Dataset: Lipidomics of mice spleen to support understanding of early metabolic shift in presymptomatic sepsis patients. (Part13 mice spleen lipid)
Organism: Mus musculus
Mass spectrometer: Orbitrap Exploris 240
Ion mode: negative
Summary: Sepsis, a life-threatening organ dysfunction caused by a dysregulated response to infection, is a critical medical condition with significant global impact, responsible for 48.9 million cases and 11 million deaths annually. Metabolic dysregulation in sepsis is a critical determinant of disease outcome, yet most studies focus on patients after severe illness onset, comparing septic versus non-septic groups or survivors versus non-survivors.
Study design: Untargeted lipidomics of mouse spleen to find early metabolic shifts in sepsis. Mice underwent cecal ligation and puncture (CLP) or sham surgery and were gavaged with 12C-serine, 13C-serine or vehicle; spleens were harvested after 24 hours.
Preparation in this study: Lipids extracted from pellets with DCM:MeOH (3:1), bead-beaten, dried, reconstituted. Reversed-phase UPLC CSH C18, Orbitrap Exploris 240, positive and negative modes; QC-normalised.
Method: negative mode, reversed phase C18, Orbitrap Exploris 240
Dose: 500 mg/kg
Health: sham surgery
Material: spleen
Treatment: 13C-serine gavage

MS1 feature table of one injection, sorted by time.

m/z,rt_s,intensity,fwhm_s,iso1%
388.928,48,1.4e5,4,-
329.964,48,1.1e5,4,-
293.087,48,5.0e5,4,20
367.918,48,4.4e5,6,-
572.011,48,1.6e5,3,-
444.988,48,1.0e5,3,-
605.988,49,5.7e5,3,32
576.048,49,3.8e5,2,-
417.961,49,2.4e5,6,-
819.111,49,2.0e5,3,-
461.909,49,1.8e5,4,-
444.041,49,1.7e5,3,-
399.901,50,8.0e5,4,25
429.987,50,7.3e5,3,22
603.991,50,5.5e5,3,-
451.016,50,5.1e5,3,29
415.086,50,4.6e5,3,27
413.924,50,4.0e5,3,-
391.963,50,3.7e5,3,-
285.065,50,3.3e5,3,-
403.895,50,3.3e5,3,-
469.021,50,3.3e5,3,-
469.941,50,2.9e5,3,-
417.046,50,2.9e5,3,-
401.993,50,2.9e5,3,-
459.912,50,2.9e5,3,-
612.023,50,2.7e5,3,40
283.067,50,2.2e5,3,-
407.932,50,2.1e5,5,-
434.011,50,1.8e5,3,-
393.960,50,1.6e5,3,-
367.987,50,1.6e5,4,-
493.064,50,1.4e5,3,-
445.041,50,1.4e5,5,-
333.118,50,1.0e5,4,-
471.938,50,1.0e5,3,-
416.050,50,9.9e4,3,-
477.965,50,6.1e5,6,35
530.087,50,5.6e5,3,35
511.162,50,5.0e5,3,43
487.993,50,4.1e5,6,42
540.116,50,3.0e5,3,-
494.109,50,2.7e5,4,-
682.055,50,2.0e5,5,-
432.936,50,1.6e5,3,-
325.997,51,7.0e5,3,-
336.025,51,4.5e5,3,-
327.993,51,3.8e5,3,-
346.054,51,1.7e5,3,-
414.995,51,1.5e5,6,-
309.174,51,1.3e5,4,-
459.040,52,7.8e5,7,40
312.172,52,1.1e5,8,-
652.063,52,7.9e5,2,41
642.033,52,4.4e5,2,-
299.026,52,4.1e5,5,17
623.109,52,3.3e5,3,-
568.128,52,2.7e5,3,-
401.051,52,2.6e5,4,-
644.031,52,2.3e5,3,-
550.030,52,1.1e5,3,-
606.057,53,7.2e5,3,44
470.978,53,6.4e5,4,27
445.976,53,6.4e5,4,30
451.966,53,6.2e5,3,24
497.954,53,5.4e5,3,31
313.078,53,4.4e5,4,-
460.950,53,3.9e5,4,42
507.983,53,3.9e5,4,42
456.005,53,3.4e5,3,26
473.054,53,3.1e5,4,39
497.035,53,2.7e5,4,-
479.030,53,2.6e5,4,-
525.988,53,2.5e5,3,37
396.001,53,2.2e5,3,-
651.123,53,2.1e5,3,-
445.059,53,2.0e5,4,-
716.053,53,1.9e5,2,52
515.959,53,1.9e5,4,-
421.226,53,1.8e5,5,-
433.042,53,1.7e5,3,-
403.048,53,1.6e5,4,-
321.904,53,1.3e5,82,-
491.979,53,1.1e5,4,-
388.155,53,7.0e5,4,33
353.200,53,9.9e4,3,-
489.014,54,2.5e5,3,-
490.015,54,1.5e5,2,51
507.938,54,1.1e5,3,-
535.019,54,1.0e5,4,-
291.200,54,9.9e4,7,-
666.060,55,6.8e5,4,53
211.009,55,1.8e5,3,-
456.962,55,1.6e5,3,-
431.961,55,1.5e5,3,-
446.934,55,1.3e5,3,-
493.968,55,1.1e5,3,-
427.921,55,2.6e5,5,-
652.042,55,1.9e5,3,-
210.012,55,1.8e5,3,-
483.938,55,1.5e5,3,-
387.037,55,1.3e5,3,-
483.019,55,1.1e5,3,-
473.074,57,1.7e5,5,23
234.761,57,1.3e5,15,-
326.188,57,1.1e5,8,-
576.802,57,1.0e5,3,-
475.035,58,1.2e5,3,-
501.099,59,3.6e5,5,37
612.330,59,5.4e5,4,31
538.315,60,1.7e5,7,-
313.078,61,6.6e5,4,27
497.947,61,2.9e5,3,36
562.012,61,1.5e5,5,53
507.975,61,5.7e5,4,43
518.004,61,3.1e5,3,47
474.998,61,1.8e5,6,-
359.084,61,1.4e5,4,-
493.923,61,1.3e5,4,-
510.971,61,1.2e5,7,-
239.949,61,9.8e4,9,-
525.965,63,5.7e5,3,33
524.969,63,3.8e5,4,-
343.228,63,2.9e5,3,24
533.996,63,2.7e5,3,-
295.228,63,1.9e5,5,-
425.053,63,3.6e5,3,-
866.088,64,6.4e5,3,49
845.165,64,5.3e5,3,64
534.969,64,4.9e5,4,34
203.087,64,4.7e5,4,-
571.054,64,3.4e5,4,38
203.074,64,2.2e5,4,-
470.020,64,2.0e5,3,-
427.050,64,2.0e5,3,-
501.905,64,1.6e5,5,-
826.117,64,1.4e5,3,-
827.118,64,1.2e5,3,-
801.139,64,1.2e5,3,-
656.318,64,1.1e5,3,-
255.770,64,1.1e5,6,-
571.973,65,7.8e5,5,39
519.995,65,6.7e5,4,39
864.089,65,5.7e5,3,79
544.997,65,5.5e5,5,33
582.002,65,5.4e5,5,45
497.910,65,5.3e5,4,42
814.061,65,5.2e5,3,68
517.969,65,5.1e5,3,45
547.073,65,4.1e5,5,41
553.049,65,3.8e5,5,40
530.023,65,3.3e5,4,52
600.007,65,3.3e5,3,34
509.969,65,3.3e5,7,-
477.067,65,2.8e5,3,25
475.071,65,2.7e5,4,-
519.078,65,2.6e5,5,-
549.936,65,2.0e5,4,-
549.010,65,1.6e5,4,-
546.074,65,1.5e5,4,-
201.071,65,1.4e5,3,-
713.300,65,1.1e5,3,-
632.318,65,1.1e5,3,-
614.346,65,2.0e5,3,-
221.155,66,3.3e5,3,-
398.072,67,1.1e5,4,-
476.278,67,2.4e5,3,-
345.243,67,1.0e5,3,-
526.293,68,2.4e5,3,32
533.058,68,2.2e5,7,-
551.983,68,1.6e5,7,40
658.231,68,1.0e5,3,-
609.038,70,1.4e5,5,36
590.346,70,1.5e5,3,35
554.288,71,2.6e5,4,29
217.866,71,1.7e5,18,-
209.834,71,1.3e5,32,-
207.837,72,3.2e5,18,-
205.840,73,3.1e5,18,-
446.385,73,1.4e5,4,27
549.054,75,3.5e5,4,36
567.980,75,1.5e5,4,49
225.897,75,1.1e5,34,-
501.941,75,2.3e5,5,30
557.954,75,1.5e5,4,47
371.066,75,1.4e5,3,16
284.031,75,1.1e5,4,-
518.004,76,7.7e5,4,42
283.031,76,5.0e5,4,-
257.819,76,1.6e5,30,-
530.982,76,1.3e5,4,35
505.980,76,1.2e5,4,47
520.953,76,1.0e5,3,42
219.845,76,6.1e5,19,-
489.278,76,1.4e5,3,-
221.842,77,4.3e5,19,-
473.283,78,4.4e5,5,39
215.868,78,2.6e5,30,-
616.362,78,1.2e5,4,-
229.921,78,1.2e5,18,-
